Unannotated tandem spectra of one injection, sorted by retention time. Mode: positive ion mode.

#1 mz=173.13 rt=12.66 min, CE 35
peak;peak_mz;norm. int.
1;57.45;34
2;59.33;144
3;69.43;46
4;77.26;54
5;99.19;60
6;114.30;80
7;117.24;175
8;127.27;98
9;129.23;54
10;130.23;174
11;131.11;342
12;132.08;618
13;145.29;192
14;150.16;137
15;152.45;1000
16;153.29;38
17;155.12;567
18;156.30;234
19;158.59;37
20;160.95;103
21;164.07;108
22;164.74;37

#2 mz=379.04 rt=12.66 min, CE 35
peak;peak_mz;norm. int.
1;310.05;437
2;310.96;1000

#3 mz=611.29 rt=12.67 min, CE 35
peak;peak_mz;norm. int.
1;174.24;51
2;195.22;150
3;196.27;118
4;236.17;48
5;237.28;50
6;365.27;55
7;366.23;85
8;367.32;105
9;368.40;79
10;369.27;108
11;370.16;100
12;397.23;398
13;398.23;793
14;399.22;932
15;437.15;94
16;438.30;139
17;448.26;174
18;449.25;918
19;450.20;1000
20;579.15;520
21;593.22;70
22;594.35;56

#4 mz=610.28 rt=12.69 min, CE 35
peak;peak_mz;norm. int.
1;195.12;161
2;196.19;67
3;224.17;47
4;236.23;78
5;237.27;42
6;365.17;71
7;366.26;123
8;367.57;35
9;368.29;75
10;369.29;75
11;397.20;625
12;398.23;1000
13;414.23;31
14;435.17;34
15;436.10;97
16;437.18;153
17;448.23;645
18;449.21;987
19;577.64;85
20;578.31;295
21;581.14;36
22;592.33;48

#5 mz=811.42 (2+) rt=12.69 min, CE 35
peak;peak_mz;norm. int.
1;666.21;154
2;667.10;44
3;680.24;492
4;681.00;177
5;723.05;171
6;728.14;64
7;736.48;264
8;737.14;1000
9;788.46;209
10;793.63;85
11;994.54;35
12;1065.44;41
13;1066.43;76
14;1164.49;83
15;1165.48;175
16;1166.54;42
17;1221.59;34
18;1222.52;79

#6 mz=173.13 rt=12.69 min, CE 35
peak;peak_mz;norm. int.
1;59.33;152
2;91.39;70
3;95.23;107
4;97.21;123
5;114.32;134
6;117.27;259
7;127.17;180
8;129.65;90
9;130.46;390
10;131.33;296
11;132.20;685
12;137.22;109
13;145.18;304
14;150.13;311
15;150.77;121
16;152.45;854
17;155.24;1000
18;156.26;519
19;161.24;144
20;164.10;161

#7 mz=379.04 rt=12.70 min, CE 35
peak;peak_mz;norm. int.
1;309.99;327
2;310.99;1000

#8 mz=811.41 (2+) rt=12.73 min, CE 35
peak;peak_mz;norm. int.
1;666.19;108
2;680.25;549
3;681.09;116
4;722.76;139
5;723.51;44
6;727.81;49
7;728.47;31
8;736.77;1000
9;737.44;271
10;788.50;208
11;793.62;88
12;995.47;36
13;1065.28;47
14;1066.36;83
15;1164.48;81
16;1165.52;169
17;1166.54;62
18;1221.48;43
19;1222.54;64

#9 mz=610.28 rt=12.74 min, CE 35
peak;peak_mz;norm. int.
1;195.12;187
2;196.25;60
3;236.24;92
4;237.29;42
5;365.17;103
6;366.25;142
7;368.25;83
8;369.29;90
9;397.18;737
10;398.22;1000
11;434.20;49
12;436.14;87
13;437.21;131
14;448.24;789
15;449.23;987
16;577.18;87
17;578.23;407
18;592.27;38
19;593.27;46

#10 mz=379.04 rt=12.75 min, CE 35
peak;peak_mz;norm. int.
1;309.99;299
2;310.97;1000

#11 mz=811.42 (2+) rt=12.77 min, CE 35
peak;peak_mz;norm. int.
1;666.50;79
2;680.21;363
3;680.95;99
4;722.94;104
5;728.01;52
6;736.87;1000
7;788.56;159
8;793.54;76
9;995.50;35
10;1066.46;65
11;1164.54;64
12;1165.54;143
13;1166.53;51
14;1221.67;33
15;1222.60;64

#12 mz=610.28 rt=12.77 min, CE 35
peak;peak_mz;norm. int.
1;174.17;31
2;195.13;155
3;196.18;48
4;236.25;95
5;237.26;43
6;365.08;102
7;366.17;137
8;368.20;102
9;369.21;73
10;397.21;699
11;398.24;1000
12;436.13;109
13;437.20;133
14;448.19;739
15;449.26;975
16;577.25;71
17;578.23;336
18;592.29;39
19;593.33;46

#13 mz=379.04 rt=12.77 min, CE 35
peak;peak_mz;norm. int.
1;310.13;407
2;311.03;1000

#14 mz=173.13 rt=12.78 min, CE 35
peak;peak_mz;norm. int.
1;59.29;242
2;69.31;89
3;95.26;57
4;99.39;59
5;114.57;105
6;115.36;106
7;117.13;355
8;126.18;52
9;127.27;188
10;129.59;78
11;130.31;392
12;131.22;340
13;132.17;1000
14;141.02;63
15;143.02;89
16;145.29;401
17;150.05;146
18;152.27;868
19;155.16;803
20;156.25;567
21;161.51;206
22;163.96;211

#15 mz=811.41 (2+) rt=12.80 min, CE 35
peak;peak_mz;norm. int.
1;666.30;170
2;680.25;669
3;680.97;187
4;722.73;122
5;723.46;41
6;728.06;62
7;736.82;1000
8;737.56;351
9;788.31;195
10;788.97;78
11;793.54;124
12;994.46;38
13;995.51;35
14;1065.44;36
15;1066.47;59
16;1164.55;104
17;1165.52;198
18;1166.45;51
19;1221.70;33
20;1222.55;93
21;1223.43;38

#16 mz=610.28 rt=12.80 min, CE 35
peak;peak_mz;norm. int.
1;174.30;32
2;195.13;168
3;196.24;65
4;236.17;82
5;237.25;43
6;365.18;102
7;366.19;118
8;368.15;84
9;369.25;110
10;397.17;724
11;398.21;1000
12;434.21;31
13;436.16;138
14;437.17;132
15;448.19;745
16;449.18;948
17;577.25;73
18;578.23;342
19;592.27;60
20;593.30;32

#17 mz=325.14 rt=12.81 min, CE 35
peak;peak_mz;norm. int.
1;145.17;1000
2;163.24;98
3;268.16;421
4;269.20;90

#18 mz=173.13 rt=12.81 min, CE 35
peak;peak_mz;norm. int.
1;59.38;121
2;69.23;62
3;77.24;43
4;81.30;50
5;95.21;141
6;99.26;121
7;114.48;116
8;117.06;206
9;127.10;238
10;129.11;56
11;130.33;164
12;131.33;366
13;132.15;812
14;145.27;182
15;150.17;275
16;152.39;1000
17;155.11;638
18;156.09;316
19;160.77;243
20;161.61;108
21;164.11;292
22;164.81;48

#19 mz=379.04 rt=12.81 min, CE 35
peak;peak_mz;norm. int.
1;309.97;301
2;310.97;1000

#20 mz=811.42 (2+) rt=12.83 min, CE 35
peak;peak_mz;norm. int.
1;666.17;117
2;679.82;70
3;680.46;536
4;722.87;145
5;727.95;70
6;736.93;1000
7;737.96;38
8;788.27;121
9;788.94;76
10;793.50;66
11;794.38;39
12;994.47;35
13;1066.42;61
14;1164.48;75
15;1165.53;172
16;1166.61;50
17;1222.59;86
18;1223.61;36

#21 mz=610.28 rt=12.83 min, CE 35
peak;peak_mz;norm. int.
1;174.28;31
2;195.20;112
3;196.19;75
4;224.05;42
5;236.28;73
6;365.15;84
7;366.24;122
8;368.09;64
9;369.18;138
10;397.27;441
11;398.20;908
12;435.18;38
13;436.31;100
14;437.27;135
15;448.16;434
16;449.25;1000
17;577.66;53
18;578.27;316
19;592.26;39
20;593.23;47

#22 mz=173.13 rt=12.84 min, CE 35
peak;peak_mz;norm. int.
1;57.45;58
2;59.20;174
3;95.22;49
4;99.18;126
5;100.24;47
6;113.15;62
7;115.20;55
8;117.29;173
9;127.21;206
10;130.29;138
11;131.20;261
12;132.19;1000
13;141.27;57
14;143.16;93
15;145.13;231
16;150.26;200
17;152.15;705
18;152.76;495
19;155.09;731
20;156.13;715
21;161.18;150
22;164.09;214

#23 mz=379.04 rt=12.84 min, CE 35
peak;peak_mz;norm. int.
1;309.96;362
2;310.94;1000

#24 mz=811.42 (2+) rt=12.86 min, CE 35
peak;peak_mz;norm. int.
1;666.33;141
2;680.21;296
3;680.97;83
4;722.76;105
5;723.62;37
6;728.05;45
7;736.92;1000
8;737.94;33
9;788.56;164
10;793.48;72
11;1066.42;64
12;1164.65;94
13;1165.53;129
14;1166.48;45
15;1221.57;34
16;1222.57;59

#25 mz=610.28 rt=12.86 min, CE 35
peak;peak_mz;norm. int.
1;174.15;34
2;195.12;176
3;196.20;51
4;236.12;87
5;237.28;30
6;365.24;120
7;366.23;104
8;368.16;109
9;369.16;59
10;397.18;873
11;398.17;682
12;436.05;160
13;437.20;99
14;448.16;1000
15;449.17;661
16;577.20;160
17;578.22;239
18;592.30;31

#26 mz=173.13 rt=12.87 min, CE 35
peak;peak_mz;norm. int.
1;57.30;36
2;59.37;123
3;69.25;94
4;77.27;44
5;99.31;68
6;114.61;47
7;116.36;73
8;117.19;81
9;127.17;85
10;129.13;54
11;130.29;93
12;131.25;281
13;132.23;452
14;145.19;122
15;150.24;132
16;152.15;1000
17;152.77;173
18;155.10;385
19;156.17;233
20;158.36;30
21;161.04;107
22;164.21;168

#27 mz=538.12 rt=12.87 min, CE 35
peak;peak_mz;norm. int.
1;231.16;76
2;306.15;148
3;317.21;74
4;334.05;1000
5;409.12;631
6;520.17;119

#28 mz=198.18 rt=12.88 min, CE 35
peak;peak_mz;norm. int.
1;67.34;210
2;69.23;560
3;72.38;181
4;81.29;651
5;83.33;955
6;93.30;517
7;95.30;574
8;97.21;1000
9;100.29;427
10;107.30;677
11;111.29;489
12;114.18;343
13;121.24;480
14;125.25;276
15;128.18;391
16;138.14;83
17;157.12;63
18;163.24;183
19;180.12;538
20;181.07;129

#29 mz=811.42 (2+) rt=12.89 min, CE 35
peak;peak_mz;norm. int.
1;666.29;221
2;680.24;597
3;680.96;148
4;722.81;154
5;723.44;48
6;727.72;48
7;728.43;38
8;736.75;1000
9;737.45;345
10;788.58;267
11;793.61;113
12;802.17;33
13;995.55;49
14;1065.43;58
15;1066.48;80
16;1164.73;127
17;1165.53;211
18;1166.55;68
19;1222.51;111

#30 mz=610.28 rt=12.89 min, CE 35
peak;peak_mz;norm. int.
1;174.31;37
2;195.23;118
3;196.21;39
4;236.17;93
5;237.16;40
6;365.20;69
7;366.17;101
8;368.19;44
9;369.24;99
10;397.18;451
11;398.17;1000
12;435.31;39
13;436.19;73
14;437.23;123
15;448.16;536
16;449.19;872
17;577.54;45
18;578.33;294
19;592.11;33

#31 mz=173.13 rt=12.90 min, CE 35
peak;peak_mz;norm. int.
1;59.40;121
2;69.31;161
3;81.27;77
4;95.16;66
5;99.25;169
6;115.23;82
7;117.19;287
8;127.25;276
9;128.30;63
10;130.10;121
11;131.19;348
12;132.17;1000
13;137.21;52
14;143.10;102
15;143.80;70
16;145.32;185
17;149.88;253
18;152.33;854
19;155.12;827
20;156.19;490
21;160.88;258
22;163.89;217

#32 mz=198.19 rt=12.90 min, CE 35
peak;peak_mz;norm. int.
1;67.32;229
2;69.34;601
3;72.41;278
4;81.27;627
5;82.81;361
6;83.41;935
7;93.25;460
8;95.33;632
9;96.74;277
10;97.35;1000
11;100.26;413
12;107.18;977
13;111.11;570
14;114.35;366
15;121.31;722
16;125.31;274
17;126.13;53
18;128.26;383
19;152.19;126
20;157.07;63
21;180.17;373
22;181.22;156

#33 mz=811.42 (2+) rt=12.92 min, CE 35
peak;peak_mz;norm. int.
1;308.30;33
2;665.72;40
3;666.50;133
4;680.27;629
5;681.02;115
6;722.96;182
7;727.79;40
8;728.44;33
9;736.75;1000
10;737.54;294
11;788.42;163
12;789.14;39
13;793.26;43
14;794.05;75
15;995.44;39
16;1065.45;42
17;1066.54;85
18;1164.52;94
19;1165.51;172
20;1166.55;52
21;1221.74;37
22;1222.63;71

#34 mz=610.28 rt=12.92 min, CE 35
peak;peak_mz;norm. int.
1;195.14;150
2;196.09;68
3;236.23;88
4;237.23;40
5;365.20;80
6;366.29;133
7;368.13;56
8;369.26;97
9;397.22;518
10;398.23;1000
11;436.28;92
12;437.25;89
13;448.26;566
14;449.23;995
15;561.23;35
16;577.76;92
17;578.40;362
18;592.19;49
19;593.20;50

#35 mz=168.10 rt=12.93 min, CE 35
peak;peak_mz;norm. int.
1;151.15;1000

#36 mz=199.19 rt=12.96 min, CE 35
peak;peak_mz;norm. int.
1;60.36;83
2;72.39;256
3;89.24;117
4;114.22;631
5;128.23;1000
6;131.27;105
7;182.24;792

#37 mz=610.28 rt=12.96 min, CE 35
peak;peak_mz;norm. int.
1;195.13;175
2;196.12;39
3;236.19;76
4;237.24;31
5;365.29;78
6;366.26;115
7;368.29;62
8;369.14;71
9;397.21;467
10;398.30;899
11;436.15;75
12;437.24;102
13;448.22;514
14;449.19;1000
15;577.42;36
16;578.23;330
17;593.13;35

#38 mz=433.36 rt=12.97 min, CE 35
peak;peak_mz;norm. int.
1;199.31;1000
2;314.09;35
3;389.09;163
4;415.20;32

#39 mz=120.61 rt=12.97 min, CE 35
peak;peak_mz;norm. int.
1;74.40;125
2;76.28;231
3;77.38;96
4;84.24;43
5;89.86;405
6;91.03;51
7;92.20;954
8;93.24;451
9;93.97;49
10;97.32;32
11;99.76;1000
12;102.26;112
13;103.49;167
14;105.43;37
15;106.14;74
16;108.46;443
17;109.25;67
18;111.23;171
19;111.90;193
20;120.68;39

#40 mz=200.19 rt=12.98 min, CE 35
peak;peak_mz;norm. int.
1;60.35;130
2;72.27;238
3;73.38;127
4;89.32;127
5;90.35;49
6;114.25;640
7;115.27;423
8;128.26;795
9;129.25;779
10;131.27;73
11;132.25;76
12;182.23;301
13;183.30;1000

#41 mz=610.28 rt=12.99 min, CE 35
peak;peak_mz;norm. int.
1;192.26;32
2;195.08;146
3;196.23;54
4;236.16;85
5;237.23;41
6;365.24;70
7;366.28;122
8;368.20;72
9;369.29;90
10;397.21;538
11;398.24;1000
12;435.16;34
13;436.15;87
14;437.17;107
15;448.17;582
16;449.22;946
17;577.57;88
18;578.26;384
19;592.18;46

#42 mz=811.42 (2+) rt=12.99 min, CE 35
peak;peak_mz;norm. int.
1;666.23;147
2;666.88;43
3;680.34;585
4;681.42;37
5;723.01;174
6;728.32;38
7;736.72;1000
8;737.43;298
9;788.53;151
10;793.95;116
11;802.14;48
12;995.37;36
13;1065.36;42
14;1066.44;47
15;1164.49;67
16;1165.44;199
17;1166.58;57
18;1221.56;37
19;1222.57;77

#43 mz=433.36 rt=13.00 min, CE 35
peak;peak_mz;norm. int.
1;199.30;1000
2;314.18;33
3;389.28;263

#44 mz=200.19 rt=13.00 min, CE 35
peak;peak_mz;norm. int.
1;60.30;77
2;72.31;236
3;73.27;113
4;89.25;105
5;90.31;57
6;114.21;474
7;115.22;387
8;128.26;775
9;129.25;757
10;131.27;74
11;132.26;57
12;182.36;241
13;183.24;1000

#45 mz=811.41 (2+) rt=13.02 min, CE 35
peak;peak_mz;norm. int.
1;666.17;130
2;666.95;43
3;679.78;211
4;680.44;484
5;722.64;133
6;728.48;42
7;736.31;332
8;736.98;1000
9;737.90;40
10;788.29;229
11;793.14;67
12;794.01;88
13;801.61;31
14;995.39;38
15;1065.37;57
16;1066.41;63
17;1164.48;132
18;1165.49;179
19;1166.59;47
20;1221.57;55
21;1222.49;66

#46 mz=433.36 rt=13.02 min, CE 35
peak;peak_mz;norm. int.
1;150.34;55
2;199.23;1000
3;314.14;117
4;389.17;435
5;395.63;31
6;398.94;31
7;415.10;85

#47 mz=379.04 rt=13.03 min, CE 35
peak;peak_mz;norm. int.
1;310.09;438
2;310.94;1000

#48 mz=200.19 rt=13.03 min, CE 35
peak;peak_mz;norm. int.
1;60.41;103
2;72.31;236
3;73.30;101
4;86.32;31
5;89.33;140
6;90.23;88
7;97.29;39
8;114.26;529
9;115.22;366
10;128.22;841
11;129.24;780
12;131.28;124
13;132.32;67
14;140.22;51
15;182.30;375
16;183.31;1000

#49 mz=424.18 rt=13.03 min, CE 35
peak;peak_mz;norm. int.
1;167.20;43
2;177.12;45
3;209.19;69
4;211.02;39
5;227.11;1000

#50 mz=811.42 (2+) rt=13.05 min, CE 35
peak;peak_mz;norm. int.
1;666.38;118
2;680.15;508
3;680.99;141
4;722.80;121
5;723.64;33
6;736.89;1000
7;737.88;57
8;788.27;165
9;789.00;86
10;793.63;95
11;794.70;30
12;995.55;43
13;1065.55;41
14;1066.47;53
15;1164.45;76
16;1165.49;170
17;1166.52;50
18;1221.59;38
19;1222.55;71

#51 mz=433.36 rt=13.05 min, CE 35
peak;peak_mz;norm. int.
1;150.05;70
2;175.13;73
3;199.29;708
4;235.15;68
5;253.17;64
6;269.23;56
7;271.10;174
8;283.23;71
9;296.57;82
10;314.32;316
11;358.38;115
12;373.23;93
13;375.27;55
14;384.84;61
15;386.21;90
16;387.05;173
17;389.18;1000
18;390.10;56
19;396.73;70
20;398.46;75
21;415.23;276
22;416.22;67

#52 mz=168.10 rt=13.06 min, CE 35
peak;peak_mz;norm. int.
1;151.17;1000

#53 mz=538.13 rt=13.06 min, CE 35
peak;peak_mz;norm. int.
1;231.12;95
2;306.08;128
3;317.12;68
4;333.97;1000
5;409.03;632
6;520.17;122

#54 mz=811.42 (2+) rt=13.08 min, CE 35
peak;peak_mz;norm. int.
1;308.32;35
2;666.44;189
3;680.24;558
4;681.00;114
5;722.81;118
6;723.46;58
7;727.98;74
8;736.77;1000
9;737.54;299
10;788.41;158
11;793.89;100
12;1065.49;33
13;1066.49;82
14;1164.53;77
15;1165.56;166
16;1166.58;62
17;1222.55;73

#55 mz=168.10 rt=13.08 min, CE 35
peak;peak_mz;norm. int.
1;151.16;1000

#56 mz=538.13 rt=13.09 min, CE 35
peak;peak_mz;norm. int.
1;231.18;86
2;306.15;158
3;317.14;61
4;333.97;1000
5;409.00;667
6;520.18;126

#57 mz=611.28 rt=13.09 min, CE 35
peak;peak_mz;norm. int.
1;195.15;145
2;196.14;92
3;236.29;99
4;237.26;60
5;365.19;50
6;366.22;85
7;367.21;115
8;368.19;65
9;369.22;87
10;370.22;58
11;397.18;424
12;398.26;739
13;399.30;859
14;437.14;115
15;438.19;101
16;448.27;298
17;449.26;808
18;450.19;1000
19;578.23;53
20;579.27;366
21;593.20;82
22;594.13;69

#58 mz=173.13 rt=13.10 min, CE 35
peak;peak_mz;norm. int.
1;59.29;156
2;69.33;248
3;95.29;67
4;97.40;55
5;99.21;177
6;100.20;80
7;101.08;39
8;114.71;95
9;117.14;244
10;127.24;358
11;129.17;67
12;130.43;105
13;131.36;389
14;132.21;802
15;144.50;62
16;145.25;196
17;150.21;608
18;151.03;90
19;152.40;404
20;155.13;1000
21;156.27;515
22;163.97;165

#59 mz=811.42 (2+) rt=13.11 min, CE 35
peak;peak_mz;norm. int.
1;666.18;101
2;679.76;89
3;680.45;447
4;722.66;64
5;723.29;40
6;728.07;46
7;736.96;1000
8;737.94;43
9;788.49;139
10;793.52;86
11;995.54;33
12;1066.50;59
13;1164.55;73
14;1165.56;171
15;1166.62;41
16;1222.55;59
17;1223.51;34

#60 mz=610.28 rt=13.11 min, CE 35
peak;peak_mz;norm. int.
1;195.14;155
2;196.19;48
3;236.18;66
4;237.23;35
5;365.15;77
6;366.22;108
7;368.20;71
8;369.29;92
9;397.25;609
10;398.22;905
11;436.17;108
12;437.12;84
13;448.20;696
14;449.27;1000
15;577.38;88
16;578.36;253
17;592.30;51

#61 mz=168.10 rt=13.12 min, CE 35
peak;peak_mz;norm. int.
1;151.18;1000

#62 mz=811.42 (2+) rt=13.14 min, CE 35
peak;peak_mz;norm. int.
1;308.22;31
2;666.21;151
3;666.88;57
4;680.18;540
5;680.86;153
6;722.95;179
7;727.69;31
8;728.54;48
9;736.73;1000
10;737.40;260
11;788.29;147
12;789.00;102
13;793.58;154
14;995.41;34
15;1065.71;39
16;1066.54;63
17;1164.53;84
18;1165.51;173
19;1166.57;63
20;1221.49;47
21;1222.56;86

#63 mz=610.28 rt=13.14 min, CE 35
peak;peak_mz;norm. int.
1;174.12;30
2;195.18;178
3;196.25;59
4;236.20;72
5;237.25;35
6;365.14;69
7;366.24;121
8;368.18;57
9;369.28;100
10;397.22;584
11;398.33;1000
12;435.40;36
13;436.23;70
14;437.23;103
15;448.21;696
16;449.24;924
17;577.32;80
18;578.29;372
19;592.24;43
20;593.24;33

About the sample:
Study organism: Spinacia oleracea
Instrument: LTQ-FT (Thermo Fisher Scientific)
Sample: cultivar: Nihon; tissue: leaf; organism: Spinacia oleracea
Data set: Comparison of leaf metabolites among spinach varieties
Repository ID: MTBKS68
